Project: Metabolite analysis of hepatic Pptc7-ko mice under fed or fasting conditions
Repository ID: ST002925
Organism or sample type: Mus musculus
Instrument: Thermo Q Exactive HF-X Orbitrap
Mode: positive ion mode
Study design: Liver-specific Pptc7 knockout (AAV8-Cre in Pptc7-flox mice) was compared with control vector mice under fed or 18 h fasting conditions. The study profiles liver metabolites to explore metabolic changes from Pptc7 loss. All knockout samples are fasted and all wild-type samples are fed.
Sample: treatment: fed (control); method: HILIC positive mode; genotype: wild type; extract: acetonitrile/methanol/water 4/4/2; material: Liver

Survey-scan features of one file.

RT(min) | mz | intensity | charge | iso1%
0.93 | 192.9442 | 3.3e5 | - | -
0.93 | 209.1015 | 3.3e5 | - | -
0.93 | 645.2393 | 3.2e5 | - | -
0.94 | 349.1827 | 1.2e6 | - | -
0.94 | 329.2791 | 8.6e5 | - | -
0.95 | 210.0789 | 2.8e6 | - | -
0.95 | 407.1990 | 1.8e6 | 1 | 22
0.95 | 116.0707 | 1.5e6 | - | -
0.95 | 118.0651 | 6.8e5 | - | -
0.95 | 166.0773 | 6.4e5 | - | -
0.95 | 121.0317 | 6.0e5 | - | -
0.95 | 120.0478 | 5.1e5 | - | -
0.95 | 199.3126 | 4.9e5 | - | -
0.95 | 81.0174 | 3.3e5 | - | -
0.96 | 344.2270 | 2.6e6 | 1 | 15
0.96 | 222.1272 | 2.5e6 | 1 | 20
0.96 | 337.1040 | 1.9e6 | - | -
0.96 | 619.2710 | 1.4e6 | - | -
0.96 | 728.3930 | 1.1e6 | 1 | 53
0.96 | 327.2004 | 1.0e6 | - | -
0.96 | 165.0696 | 6.3e5 | - | -
0.96 | 641.1856 | 4.9e5 | - | -
0.96 | 197.1193 | 4.6e5 | - | -
0.96 | 441.3315 | 3.5e5 | - | -
0.97 | 299.1480 | 1.0e6 | - | -
0.97 | 197.4463 | 1.0e6 | - | -
0.97 | 165.0753 | 3.4e5 | - | -
0.99 | 182.1040 | 2.0e6 | - | -
0.99 | 102.0552 | 1.3e6 | - | -
0.99 | 261.1991 | 6.8e5 | - | -
0.99 | 239.1540 | 4.4e5 | - | -
0.99 | 355.3311 | 3.0e5 | - | -
1.00 | 200.1280 | 5.5e5 | - | -
1.01 | 203.1384 | 9.5e5 | - | -
1.01 | 143.0812 | 5.8e5 | - | -
1.02 | 217.1543 | 4.1e5 | - | -
1.04 | 388.2531 | 9.7e5 | - | -
1.04 | 212.1640 | 4.3e5 | - | -
1.04 | 458.2895 | 3.5e5 | - | -
1.05 | 134.0810 | 2.2e6 | - | -
1.05 | 244.1903 | 1.7e6 | - | -
1.05 | 238.1468 | 1.6e6 | - | -
1.05 | 266.1720 | 1.0e6 | - | -
1.05 | 260.1286 | 6.3e5 | - | -
1.05 | 301.2300 | 4.3e5 | - | -
1.06 | 198.1845 | 3.9e5 | - | -
1.06 | 385.1402 | 3.9e5 | - | -
1.06 | 335.0211 | 3.1e5 | - | -
1.06 | 226.1796 | 2.6e6 | 1 | 18
1.06 | 139.0499 | 5.2e5 | - | -
1.07 | 255.0647 | 3.5e5 | - | -
1.08 | 154.0496 | 2.2e6 | 1 | 10
1.08 | 460.2682 | 1.8e6 | - | -
1.08 | 520.2696 | 1.4e6 | 1 | 32
1.08 | 960.5414 | 1.2e6 | 1 | 45
1.08 | 515.3141 | 1.2e6 | 1 | 25
1.08 | 383.1435 | 1.1e6 | 1 | 17
1.08 | 289.2480 | 1.1e6 | 1 | 15
1.08 | 136.0391 | 9.5e5 | - | -
1.08 | 712.2999 | 7.8e5 | 1 | 38
1.08 | 473.2638 | 7.4e5 | - | -
1.08 | 113.0711 | 6.9e5 | - | -
1.08 | 446.2528 | 5.9e5 | 1 | 28
1.08 | 542.2514 | 4.5e5 | 1 | 32
1.08 | 306.2057 | 3.7e5 | - | -
1.08 | 108.0446 | 3.1e5 | - | -
1.09 | 432.2795 | 9.1e5 | 1 | 17
1.09 | 416.2272 | 4.7e5 | - | -
1.09 | 200.0888 | 3.8e5 | - | -
1.09 | 127.0865 | 3.8e5 | - | -
1.09 | 815.5072 | 3.7e5 | 1 | 60
1.11 | 771.5125 | 6.4e5 | - | -
1.11 | 225.1330 | 3.8e5 | - | -
1.12 | 168.0652 | 2.0e6 | 1 | 11
1.12 | 577.5181 | 1.9e6 | 1 | 40
1.12 | 247.1147 | 1.3e6 | - | -
1.12 | 575.5025 | 1.1e6 | 1 | 41
1.12 | 218.2110 | 8.9e5 | - | -
1.12 | 277.1761 | 5.2e5 | - | -
1.12 | 603.5334 | 5.0e5 | - | -
1.12 | 320.1494 | 4.4e5 | - | -
1.12 | 222.0545 | 4.1e5 | - | -
1.12 | 160.0965 | 3.3e5 | - | -
1.15 | 298.1676 | 1.7e6 | - | -
1.15 | 112.0507 | 4.3e5 | - | -
1.15 | 772.5170 | 3.1e5 | - | -
1.15 | 282.1191 | 3.1e5 | - | -
1.16 | 912.5377 | 1.8e6 | 1 | 60
1.16 | 664.2964 | 1.2e6 | 1 | 39
1.16 | 549.1831 | 1.1e6 | 1 | 23
1.16 | 150.0547 | 1.0e6 | - | -
1.16 | 476.3057 | 6.6e5 | - | -
1.16 | 395.1668 | 5.2e5 | - | -
1.16 | 219.0624 | 4.6e5 | - | -
1.17 | 152.9482 | 4.2e5 | - | -
1.18 | 296.0983 | 3.1e6 | 1 | 14
1.18 | 252.1084 | 6.5e5 | - | -
1.18 | 251.0899 | 6.1e5 | - | -
1.20 | 181.1067 | 1.6e6 | - | -
1.20 | 392.2112 | 6.4e5 | 1 | 27
1.22 | 235.9125 | 6.1e5 | - | -
1.22 | 103.9555 | 3.3e5 | - | -
1.23 | 189.1230 | 6.5e5 | - | -
1.23 | 233.9144 | 6.4e5 | - | -
1.23 | 167.0813 | 3.6e5 | - | -
1.23 | 317.2072 | 3.4e5 | - | -
1.23 | 413.7775 | 3.2e5 | - | -
1.24 | 288.1488 | 7.5e5 | 1 | 25
1.24 | 914.5448 | 4.4e5 | - | -
1.26 | 421.3164 | 9.5e5 | - | -
1.26 | 242.1052 | 5.2e5 | - | -
1.26 | 322.8467 | 3.4e5 | - | -
1.29 | 190.1620 | 3.2e5 | - | -
1.30 | 485.3577 | 3.0e5 | - | -
1.31 | 384.7712 | 1.1e6 | 2 | 57
1.31 | 520.3316 | 5.9e5 | 1 | 32
1.31 | 256.8498 | 5.8e5 | 3 | 55
1.34 | 154.0860 | 2.0e6 | - | -
1.34 | 558.2461 | 1.0e6 | 1 | 34
1.34 | 478.2613 | 1.0e6 | - | -
1.34 | 574.2201 | 3.3e5 | - | -
1.34 | 161.0918 | 3.1e5 | - | -
1.35 | 514.2825 | 2.1e6 | 1 | 27
1.35 | 518.2539 | 6.3e5 | - | -
1.35 | 357.1986 | 5.3e5 | - | -
1.35 | 731.4899 | 5.1e5 | 1 | 56
1.35 | 285.2166 | 3.8e5 | - | -
1.35 | 130.1225 | 3.4e5 | - | -
1.35 | 483.2482 | 3.2e5 | - | -
1.35 | 360.3616 | 3.0e5 | - | -
1.37 | 69.0453 | 2.7e6 | - | -
1.37 | 120.0808 | 3.1e5 | - | -
1.39 | 290.2683 | 2.4e6 | - | -
1.39 | 886.5472 | 5.4e5 | 1 | 56
1.39 | 884.5314 | 4.6e5 | 1 | 56
1.39 | 537.2978 | 3.9e5 | - | -
1.41 | 995.5674 | 3.2e5 | 1 | 70
1.41 | 564.3579 | 5.2e5 | - | -
1.41 | 518.3092 | 3.8e5 | - | -
1.41 | 217.1542 | 3.6e5 | - | -
1.49 | 74.0969 | 1.7e6 | - | -
1.50 | 187.1437 | 4.6e5 | - | -
1.53 | 167.0924 | 8.3e5 | - | -
1.55 | 708.5102 | 2.8e6 | 1 | 51
1.55 | 457.1801 | 1.8e6 | 1 | 21
1.55 | 544.2670 | 1.6e6 | 1 | 28
1.55 | 483.2959 | 9.6e5 | - | -
1.55 | 607.3900 | 8.3e5 | 1 | 60
1.55 | 402.2629 | 6.4e5 | - | -
1.55 | 999.5992 | 6.2e5 | - | -
1.55 | 518.3328 | 5.8e5 | - | -
1.55 | 461.2716 | 5.1e5 | - | -
1.55 | 560.2403 | 4.0e5 | - | -
1.56 | 113.0711 | 6.7e5 | - | -
1.56 | 150.0581 | 4.9e5 | - | -
1.56 | 174.1122 | 3.5e5 | - | -
1.57 | 104.0709 | 1.2e6 | - | -
1.57 | 86.0605 | 4.9e5 | - | -
1.58 | 139.9144 | 1.4e6 | - | -
1.58 | 435.1982 | 3.6e5 | - | -
1.58 | 164.9670 | 3.5e5 | - | -
1.59 | 148.9931 | 1.9e6 | - | -
1.59 | 123.9407 | 1.3e6 | - | -
1.59 | 434.7792 | 4.8e5 | - | -
1.59 | 192.1226 | 4.4e5 | - | -
1.59 | 311.2110 | 3.4e5 | - | -
1.60 | 501.3065 | 9.7e5 | - | -
1.60 | 538.2591 | 8.5e5 | - | -
1.60 | 301.2300 | 5.0e5 | - | -
1.60 | 324.8449 | 4.9e5 | - | -
1.60 | 466.2770 | 4.4e5 | - | -
1.61 | 190.0195 | 3.1e5 | - | -
1.63 | 500.3032 | 3.5e6 | - | -
1.63 | 261.1990 | 3.3e6 | 1 | 12
1.63 | 482.2930 | 3.1e6 | - | -
1.63 | 517.3297 | 2.1e6 | - | -
1.63 | 222.1521 | 5.5e5 | - | -
1.63 | 307.2007 | 3.8e5 | - | -
1.63 | 365.1776 | 3.1e5 | - | -
1.64 | 140.0816 | 3.6e6 | 1 | 7
1.64 | 144.1016 | 4.0e5 | - | -
1.64 | 504.2745 | 3.4e5 | - | -
1.65 | 169.1332 | 3.7e5 | - | -
1.68 | 485.3576 | 3.2e6 | 1 | 31
1.69 | 536.2643 | 3.4e6 | 1 | 32
1.69 | 285.2530 | 2.9e6 | 1 | 18
1.69 | 552.2382 | 6.0e5 | - | -
1.72 | 210.0613 | 1.4e6 | - | -
1.76 | 245.2219 | 3.3e6 | 1 | 14
1.76 | 384.7712 | 2.8e6 | 2 | 47
1.76 | 148.0965 | 2.8e6 | 1 | 6
1.76 | 130.0862 | 2.7e6 | 1 | 7
1.76 | 256.8499 | 1.5e6 | 3 | 50
1.76 | 206.0656 | 3.8e5 | - | -
1.77 | 262.2371 | 5.0e5 | - | -
1.81 | 120.0655 | 2.8e6 | - | -
1.81 | 84.0642 | 5.3e5 | - | -
1.83 | 500.3470 | 3.1e5 | 1 | 42
1.84 | 183.0683 | 2.7e6 | 1 | 8
1.84 | 205.0501 | 9.0e5 | - | -
1.85 | 130.1589 | 1.4e6 | - | -
1.86 | 116.0707 | 8.2e5 | - | -
1.86 | 217.1365 | 4.6e5 | - | -
1.87 | 90.0553 | 2.1e6 | - | -
1.87 | 245.1855 | 1.4e6 | - | -
1.87 | 142.1225 | 8.0e5 | - | -
1.87 | 230.1394 | 5.7e5 | - | -
1.88 | 193.1081 | 3.3e5 | - | -
1.91 | 74.0606 | 6.0e5 | - | -
1.91 | 540.2849 | 3.6e5 | - | -
1.92 | 516.2983 | 3.2e6 | - | -
1.92 | 444.3827 | 1.0e6 | 1 | 29
1.92 | 796.5257 | 9.1e5 | 1 | 52
1.92 | 548.2833 | 4.1e5 | 1 | 37
1.95 | 174.1485 | 1.0e6 | 1 | 12
1.96 | 190.1257 | 1.9e6 | - | -
1.96 | 517.3016 | 9.3e5 | - | -
1.96 | 234.0401 | 5.9e5 | - | -
1.96 | 482.2722 | 5.2e5 | - | -
1.96 | 688.3568 | 3.6e5 | - | -
1.97 | 130.1589 | 1.5e6 | - | -
1.97 | 173.0666 | 1.2e6 | - | -
1.97 | 180.1016 | 3.3e5 | - | -
1.97 | 210.0792 | 3.1e5 | - | -
1.98 | 306.2056 | 6.6e5 | 1 | 22
1.98 | 152.0374 | 6.2e5 | - | -
1.98 | 130.0498 | 5.1e5 | - | -
1.98 | 87.0557 | 3.9e5 | - | -
1.99 | 74.0969 | 1.7e6 | - | -
1.99 | 112.1122 | 3.2e5 | - | -
2.00 | 270.0822 | 2.5e6 | 1 | 8
2.00 | 193.1624 | 1.6e6 | - | -
2.00 | 86.0969 | 9.9e5 | - | -
2.00 | 102.0552 | 8.7e5 | - | -
2.00 | 727.3489 | 6.0e5 | - | -
2.00 | 370.2943 | 5.9e5 | - | -
2.00 | 537.1787 | 5.7e5 | - | -
2.00 | 809.5221 | 5.5e5 | 1 | 52
2.00 | 246.1516 | 4.0e5 | - | -
2.00 | 341.2218 | 3.8e5 | - | -
2.00 | 292.0642 | 3.4e5 | - | -
2.00 | 420.2372 | 3.2e5 | - | -
2.01 | 129.0658 | 9.3e5 | - | -
2.02 | 125.0903 | 3.9e5 | - | -
2.04 | 166.0972 | 5.1e5 | - | -
2.04 | 191.1023 | 3.5e5 | - | -
2.05 | 111.0555 | 2.0e6 | - | -
2.05 | 177.0880 | 1.0e6 | - | -
2.05 | 211.1172 | 4.9e5 | - | -
2.06 | 430.3671 | 1.6e6 | 1 | 32
2.07 | 798.5064 | 3.9e6 | 1 | 51
2.07 | 463.2696 | 2.2e6 | - | -
2.07 | 137.0586 | 1.2e6 | - | -
2.07 | 550.2651 | 1.2e6 | 1 | 37
2.07 | 337.2519 | 3.4e5 | - | -
2.07 | 535.3293 | 3.3e5 | - | -
2.08 | 346.2732 | 8.8e5 | 1 | 24
2.08 | 210.0869 | 4.5e5 | - | -
2.08 | 190.0532 | 3.2e5 | - | -
2.09 | 242.1130 | 3.1e5 | - | -
2.10 | 521.3344 | 5.3e5 | 1 | 44
2.10 | 270.1227 | 4.5e5 | - | -
2.10 | 302.1954 | 4.4e5 | - | -
2.10 | 372.3464 | 3.5e5 | - | -
2.11 | 356.3515 | 2.2e6 | 1 | 29
2.11 | 358.3674 | 1.1e6 | 1 | 28
2.11 | 585.3738 | 9.6e5 | - | -
2.11 | 922.5691 | 4.3e5 | 1 | 54
2.11 | 944.5496 | 4.1e5 | - | -
2.11 | 127.0866 | 3.6e5 | - | -
2.13 | 90.0917 | 7.8e5 | - | -
2.13 | 132.1018 | 4.8e5 | - | -
2.14 | 233.0992 | 2.1e6 | 1 | 9
2.14 | 128.1069 | 1.0e6 | - | -
2.15 | 293.1904 | 1.5e6 | 2 | 37
2.15 | 71.0609 | 1.1e6 | - | -
2.15 | 586.3767 | 3.3e5 | - | -
2.16 | 98.0716 | 6.0e5 | - | -
2.16 | 213.1593 | 3.6e5 | - | -
2.18 | 212.0947 | 1.6e6 | - | -
2.18 | 137.0456 | 7.8e5 | - | -
2.18 | 528.2698 | 3.9e5 | - | -
2.18 | 267.8165 | 3.7e5 | - | -
2.19 | 338.3410 | 7.4e5 | 1 | 30
2.20 | 210.1156 | 6.2e5 | - | -
2.20 | 723.4831 | 6.2e5 | 1 | 47
2.20 | 234.2059 | 4.1e5 | - | -
2.20 | 115.0867 | 3.8e5 | - | -
2.20 | 268.3871 | 3.5e5 | - | -
2.21 | 79.9902 | 3.8e6 | - | -
2.21 | 74.0970 | 1.7e6 | - | -
2.21 | 139.0500 | 1.3e6 | - | -
2.21 | 95.0607 | 5.1e5 | - | -
2.21 | 269.1818 | 4.9e5 | - | -
2.21 | 179.1175 | 3.5e5 | - | -
2.21 | 399.3075 | 3.4e5 | - | -
2.24 | 444.3828 | 7.1e5 | 1 | 33
2.24 | 330.2170 | 3.2e5 | - | -
2.25 | 98.0604 | 4.7e5 | - | -
2.25 | 191.1540 | 3.3e5 | - | -
2.27 | 438.1960 | 5.9e5 | - | -
2.28 | 74.0970 | 1.9e6 | - | -
2.29 | 111.5193 | 4.7e5 | - | -
2.30 | 139.0500 | 1.2e6 | - | -
2.34 | 682.3069 | 2.5e6 | - | -
2.34 | 139.0421 | 1.6e6 | - | -
2.34 | 494.5652 | 6.5e5 | 1 | 38
2.34 | 332.3155 | 5.0e5 | - | -
2.34 | 500.3477 | 3.6e5 | - | -
2.34 | 121.0720 | 3.3e5 | - | -
2.35 | 244.2630 | 1.9e6 | - | -
2.35 | 554.2541 | 1.4e6 | 1 | 34
2.35 | 576.2358 | 9.2e5 | - | -
2.35 | 316.1748 | 5.9e5 | - | -
2.35 | 374.3621 | 5.3e5 | 1 | 29
2.35 | 576.3304 | 3.9e5 | 1 | 51
2.36 | 721.5053 | 1.5e6 | - | -
2.36 | 362.3257 | 6.3e5 | - | -
2.36 | 272.2942 | 5.7e5 | - | -
2.36 | 466.5338 | 4.3e5 | - | -
2.36 | 522.5964 | 3.9e5 | 1 | 42
2.37 | 268.3910 | 4.3e5 | - | -
2.39 | 74.0969 | 1.6e6 | - | -
2.40 | 81.0452 | 1.1e6 | - | -
2.40 | 84.0448 | 5.1e5 | - | -
2.41 | 161.0917 | 3.5e6 | - | -
2.41 | 683.3102 | 1.0e6 | - | -
2.41 | 271.1115 | 3.2e5 | - | -
2.42 | 144.0653 | 1.8e6 | - | -
2.42 | 304.2840 | 1.4e6 | 1 | 22
2.42 | 130.1224 | 1.4e6 | - | -
2.42 | 722.5081 | 7.9e5 | - | -
2.42 | 126.0218 | 4.1e5 | - | -
2.42 | 267.8228 | 3.8e5 | - | -
2.43 | 104.1072 | 1.2e6 | - | -
2.43 | 248.0350 | 3.9e5 | - | -
2.44 | 806.3792 | 1.1e6 | - | -
2.44 | 783.3941 | 1.1e6 | 1 | 47
2.44 | 232.0608 | 9.5e5 | - | -
2.44 | 365.1774 | 8.6e5 | - | -
2.44 | 370.2940 | 6.9e5 | 1 | 26
2.44 | 482.2842 | 5.6e5 | - | -
2.44 | 782.3810 | 4.1e5 | - | -
2.44 | 431.3706 | 3.8e5 | - | -
2.44 | 933.5570 | 3.6e5 | - | -
2.44 | 540.2840 | 3.5e5 | - | -
2.45 | 139.0420 | 2.3e6 | - | -
2.45 | 346.3307 | 1.8e6 | - | -
2.45 | 99.0556 | 1.3e6 | - | -
2.45 | 162.0950 | 3.0e5 | - | -
2.46 | 123.0552 | 2.5e6 | - | -
2.46 | 122.0712 | 5.7e5 | - | -
2.46 | 160.0966 | 4.2e5 | - | -
2.46 | 125.0902 | 3.9e5 | - | -
2.46 | 160.0615 | 3.2e5 | - | -
2.46 | 175.1073 | 3.1e5 | - | -
2.47 | 130.1589 | 1.7e6 | - | -
2.48 | 269.1006 | 3.0e6 | - | -
2.48 | 805.3759 | 2.1e6 | - | -
2.48 | 74.0969 | 1.6e6 | - | -
2.48 | 268.3889 | 1.1e6 | - | -
2.48 | 561.2651 | 8.9e5 | 1 | 17
2.48 | 266.0879 | 7.7e5 | - | -
2.48 | 267.8144 | 7.6e5 | - | -
2.48 | 347.3339 | 4.9e5 | - | -
2.48 | 274.5687 | 4.0e5 | - | -
2.49 | 309.1300 | 7.5e5 | - | -
2.49 | 781.3786 | 6.0e5 | - | -
2.49 | 269.1828 | 5.2e5 | - | -
2.49 | 267.0309 | 5.0e5 | - | -
2.49 | 131.1176 | 3.7e5 | - | -
2.51 | 86.0968 | 1.1e6 | - | -
2.51 | 119.0351 | 4.1e5 | - | -
2.52 | 98.0716 | 5.9e5 | - | -
2.52 | 341.2213 | 3.8e5 | - | -
2.54 | 560.2618 | 2.9e6 | - | -
2.54 | 74.0969 | 1.8e6 | - | -
2.54 | 130.1589 | 1.7e6 | - | -
2.54 | 130.1225 | 1.7e6 | 1 | 13
2.54 | 222.1518 | 7.9e5 | - | -
2.54 | 936.7178 | 7.0e5 | 1 | 71
2.54 | 645.2394 | 5.5e5 | 1 | 38
2.54 | 803.3595 | 4.7e5 | - | -
2.54 | 131.1178 | 3.8e5 | - | -
2.54 | 540.4459 | 3.2e5 | - | -
2.54 | 452.3935 | 3.1e5 | - | -
2.55 | 104.9925 | 3.4e6 | - | -
2.55 | 177.0130 | 3.8e5 | - | -
2.58 | 695.4979 | 4.8e5 | - | -
2.58 | 540.2821 | 3.7e5 | - | -
2.58 | 158.0961 | 3.2e5 | - | -
2.59 | 585.3735 | 5.3e5 | 1 | 50
2.59 | 217.0563 | 3.4e5 | - | -
2.59 | 174.0506 | 3.3e5 | - | -
2.62 | 245.2663 | 3.4e5 | - | -
2.64 | 185.1644 | 4.0e5 | - | -
2.65 | 357.3549 | 4.9e5 | - | -
2.65 | 129.1021 | 3.5e5 | - | -
2.65 | 260.2577 | 3.2e5 | - | -
2.70 | 356.3514 | 1.9e6 | - | -
